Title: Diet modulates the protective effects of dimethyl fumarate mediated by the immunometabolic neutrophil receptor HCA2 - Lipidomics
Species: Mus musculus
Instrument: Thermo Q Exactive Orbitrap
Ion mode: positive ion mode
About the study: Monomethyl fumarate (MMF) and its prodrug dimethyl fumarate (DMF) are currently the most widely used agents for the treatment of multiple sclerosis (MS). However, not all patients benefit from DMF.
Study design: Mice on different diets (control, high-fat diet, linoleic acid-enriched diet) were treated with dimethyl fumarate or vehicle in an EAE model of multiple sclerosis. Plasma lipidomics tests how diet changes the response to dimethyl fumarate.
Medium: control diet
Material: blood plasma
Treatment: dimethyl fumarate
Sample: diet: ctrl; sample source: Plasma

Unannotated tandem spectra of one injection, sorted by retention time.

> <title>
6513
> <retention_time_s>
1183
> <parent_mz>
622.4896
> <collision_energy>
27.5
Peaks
(57.0703 529) (67.0545 792) (69.0703 515) (71.0857 444) (81.0701 999)
(91.0545 536) (91.9533 961) (93.0703 519) (95.0856 871) (117.1360 394)
(121.1021 438) (133.1019 456) (309.3534 400) (527.7958 366)

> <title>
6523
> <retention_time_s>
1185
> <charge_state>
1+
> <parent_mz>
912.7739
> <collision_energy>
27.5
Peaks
(91.9494 999) (97.0643 214) (109.1020 230) (148.9569 205) (398.0446 219)
(472.5545 242)

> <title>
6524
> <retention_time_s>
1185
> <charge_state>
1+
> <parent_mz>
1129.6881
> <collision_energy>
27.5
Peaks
(90.9768 999) (91.9534 506) (106.0482 129) (128.8326 119) (158.9641 674)
(226.9532 158) (477.1118 154) (721.0926 133) (925.7128 148)

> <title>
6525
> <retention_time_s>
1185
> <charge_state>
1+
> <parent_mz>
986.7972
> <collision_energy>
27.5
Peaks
(91.9489 999) (91.9545 971) (358.6871 477) (439.7408 447) (513.1459 564)
(649.9734 575) (850.1906 526)

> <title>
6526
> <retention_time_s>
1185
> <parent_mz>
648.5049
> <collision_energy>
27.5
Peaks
(71.0860 406) (87.1014 413) (91.9483 999) (91.9542 968) (95.0862 526)
(173.1357 409) (204.1180 413) (214.2177 438) (427.1233 468) (489.2081 490)
(574.6941 500)

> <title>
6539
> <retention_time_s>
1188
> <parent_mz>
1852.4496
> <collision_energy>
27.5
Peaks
(361.0994 113) (464.2599 107) (479.3073 134) (647.5035 159) (671.5065 153)
(676.7050 118) (693.4897 146) (779.5341 134) (862.1251 124) (899.5570 143)
(899.7047 617) (925.7347 231) (949.7326 408) (975.7433 999)

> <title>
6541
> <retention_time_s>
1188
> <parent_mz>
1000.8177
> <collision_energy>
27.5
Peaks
(91.9534 999) (92.9103 294) (327.8914 320) (511.4230 327) (533.1739 325)

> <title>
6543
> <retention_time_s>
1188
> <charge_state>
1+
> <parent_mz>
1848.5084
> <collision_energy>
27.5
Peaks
(130.4659 525) (132.5593 600) (172.2173 689) (172.3159 611) (203.1806 711)
(494.1564 999)

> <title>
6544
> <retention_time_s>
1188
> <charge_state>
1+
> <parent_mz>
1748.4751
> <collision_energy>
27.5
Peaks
(121.1016 300) (155.3379 254) (160.6490 202) (174.2681 244) (267.4288 264)
(414.3221 321) (502.4977 344) (518.7695 336) (573.4936 689) (575.5035 673)
(599.5053 999) (1601.5551 416)

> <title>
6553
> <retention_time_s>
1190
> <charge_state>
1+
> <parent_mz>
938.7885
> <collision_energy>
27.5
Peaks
(91.9535 999) (303.3159 274) (440.0026 262) (480.0475 294)

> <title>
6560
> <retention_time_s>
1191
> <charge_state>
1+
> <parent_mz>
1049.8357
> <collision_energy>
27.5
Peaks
(86.0402 217) (91.9506 999) (142.0249 212) (274.0280 255) (676.5415 307)
(968.7776 295)

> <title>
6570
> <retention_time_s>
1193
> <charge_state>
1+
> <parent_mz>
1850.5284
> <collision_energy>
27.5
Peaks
(133.1015 182) (135.1171 165) (197.4840 174) (263.2377 193) (339.2917 475)
(341.4168 157) (365.2975 160) (599.5058 999) (600.5095 346) (625.5242 276)
(901.7322 243) (902.7366 558) (903.7377 452) (1106.1146 222)

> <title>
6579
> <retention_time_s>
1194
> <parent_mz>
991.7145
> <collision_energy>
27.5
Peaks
(91.9536 999) (153.9458 246) (193.0361 324) (444.0759 289) (444.1359 284)
(512.7330 312) (803.9366 421)

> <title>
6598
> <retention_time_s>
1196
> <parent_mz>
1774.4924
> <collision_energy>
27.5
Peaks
(123.1167 121) (133.1015 113) (175.1483 100) (263.2368 116) (549.4919 163)
(573.4906 262) (575.5044 999) (576.5109 269) (597.4880 188) (599.5037 389)
(601.5274 119) (623.5080 114) (647.5087 129) (1402.1301 91)

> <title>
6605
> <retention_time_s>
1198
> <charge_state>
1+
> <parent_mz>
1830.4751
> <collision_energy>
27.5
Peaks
(599.5067 92) (601.5201 77) (621.4878 145) (623.5043 135) (647.5033 152)
(669.4873 135) (671.5040 102) (901.7289 521) (902.7324 234) (925.7308 112)
(926.7323 191) (927.7385 145) (951.7444 999) (952.7476 489)

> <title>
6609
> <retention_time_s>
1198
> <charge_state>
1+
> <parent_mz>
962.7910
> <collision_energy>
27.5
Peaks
(67.5225 201) (75.3304 186) (79.6891 217) (91.9495 999) (224.2462 271)
(324.6480 236) (469.9195 299)

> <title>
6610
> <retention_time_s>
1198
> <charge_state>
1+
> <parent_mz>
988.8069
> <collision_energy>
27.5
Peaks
(91.9490 999) (91.9552 398) (141.8726 264) (208.1697 294) (224.2305 267)
(231.9763 274) (333.1431 302) (424.7170 291) (473.4448 271)

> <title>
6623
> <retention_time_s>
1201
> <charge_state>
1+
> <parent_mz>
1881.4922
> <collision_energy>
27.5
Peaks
(351.2320 53) (601.5212 68) (623.5037 118) (647.5034 197) (648.5119 53)
(669.4870 164) (671.5057 107) (925.7296 89) (926.7422 63) (951.7448 999)
(952.7487 489) (977.7592 119) (978.7576 62) (1001.7644 63)

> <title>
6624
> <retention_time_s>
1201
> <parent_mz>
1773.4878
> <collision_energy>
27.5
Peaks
(159.1175 71) (263.2378 95) (313.2768 68) (337.2759 85) (403.1152 87)
(547.3240 67) (573.4932 234) (575.5051 999) (597.4949 214) (623.5087 143)
(647.5050 123) (773.7139 77) (790.2432 82) (1667.9971 98)

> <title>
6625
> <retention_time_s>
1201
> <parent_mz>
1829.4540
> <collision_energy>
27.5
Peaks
(351.2310 90) (575.5029 104) (576.5078 40) (597.4870 131) (598.4910 43)
(600.5103 32) (601.5195 40) (645.4894 105) (647.5047 63) (669.4852 154)
(670.4894 66) (925.7283 999) (926.7325 586) (951.7440 53)

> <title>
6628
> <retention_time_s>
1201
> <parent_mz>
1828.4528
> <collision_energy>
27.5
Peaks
(133.1011 46) (149.1321 43) (351.2296 59) (575.5071 86) (597.4865 154)
(599.5085 95) (600.5094 76) (601.5158 131) (602.5240 129) (625.5243 50)
(645.4878 95) (647.5076 82) (669.4896 131) (925.7292 999)

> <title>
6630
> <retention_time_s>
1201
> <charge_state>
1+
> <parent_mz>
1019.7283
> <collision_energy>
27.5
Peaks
(91.9513 246) (95.0864 55) (408.6878 53) (447.5156 56) (568.0964 47)
(623.4991 101) (647.5037 138) (669.4855 71) (743.7622 55) (951.7450 999)

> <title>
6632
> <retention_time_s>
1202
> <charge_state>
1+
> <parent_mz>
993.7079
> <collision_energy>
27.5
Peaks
(87.9238 74) (91.9486 187) (91.9548 133) (575.4993 122) (597.4818 194)
(619.1339 86) (645.4946 94) (669.4830 193) (678.5242 82) (866.1362 90)
(925.7296 999) (951.8153 86)

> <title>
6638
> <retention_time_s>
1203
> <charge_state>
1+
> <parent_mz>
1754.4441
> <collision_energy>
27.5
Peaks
(575.5061 81) (597.4863 152) (598.4932 53) (599.5076 82) (619.4711 142)
(620.4763 99) (621.4915 121) (622.4937 68) (623.5043 84) (856.2427 48)
(875.7123 859) (876.7167 487) (901.7288 999) (902.7324 702)

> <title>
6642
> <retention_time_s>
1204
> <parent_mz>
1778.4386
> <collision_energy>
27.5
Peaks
(351.2301 48) (478.2819 42) (513.5153 43) (575.5049 156) (597.4871 154)
(599.5081 74) (600.5098 65) (601.5231 46) (645.4867 61) (647.5155 40)
(669.4944 131) (875.7129 490) (925.7281 999) (925.9175 64)

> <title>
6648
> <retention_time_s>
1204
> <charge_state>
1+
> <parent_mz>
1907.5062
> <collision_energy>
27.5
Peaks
(271.4062 167) (454.2975 149) (638.2498 172) (672.3938 185) (824.7758 205)
(925.7317 201) (951.7469 546) (952.7679 337) (977.7592 999) (978.7604 285)
(1003.7710 214) (1004.7906 204) (1120.1777 270) (1650.8014 208)

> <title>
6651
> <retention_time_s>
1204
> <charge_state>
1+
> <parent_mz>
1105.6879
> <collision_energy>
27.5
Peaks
(90.9770 714) (91.9505 732) (92.9051 106) (158.9647 999) (226.9511 235)
(277.2817 145) (343.0427 161) (343.0850 194) (440.1061 140) (596.3759 158)
(930.6594 177)

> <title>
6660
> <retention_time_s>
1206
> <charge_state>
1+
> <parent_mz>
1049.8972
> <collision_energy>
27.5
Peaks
(86.0966 42) (91.9533 26) (125.0002 33) (184.0740 999) (264.2689 25)
(310.3123 12) (311.3141 21) (344.0232 12) (488.1097 11) (650.5396 12)

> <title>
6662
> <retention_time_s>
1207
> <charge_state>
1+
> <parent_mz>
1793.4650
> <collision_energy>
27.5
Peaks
(241.1604 443) (273.1545 423) (273.6311 512) (291.2421 493) (338.8333 461)
(424.8977 494) (509.5826 536) (655.1917 544) (863.7171 815) (925.7300 837)
(926.7310 652) (951.7426 999) (952.7627 746) (1291.0591 683)

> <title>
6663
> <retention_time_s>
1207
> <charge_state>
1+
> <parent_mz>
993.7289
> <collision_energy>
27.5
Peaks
(79.0308 91) (91.9528 999) (325.0614 127) (465.8619 124) (489.8023 126)
(841.9228 118) (925.7200 442)
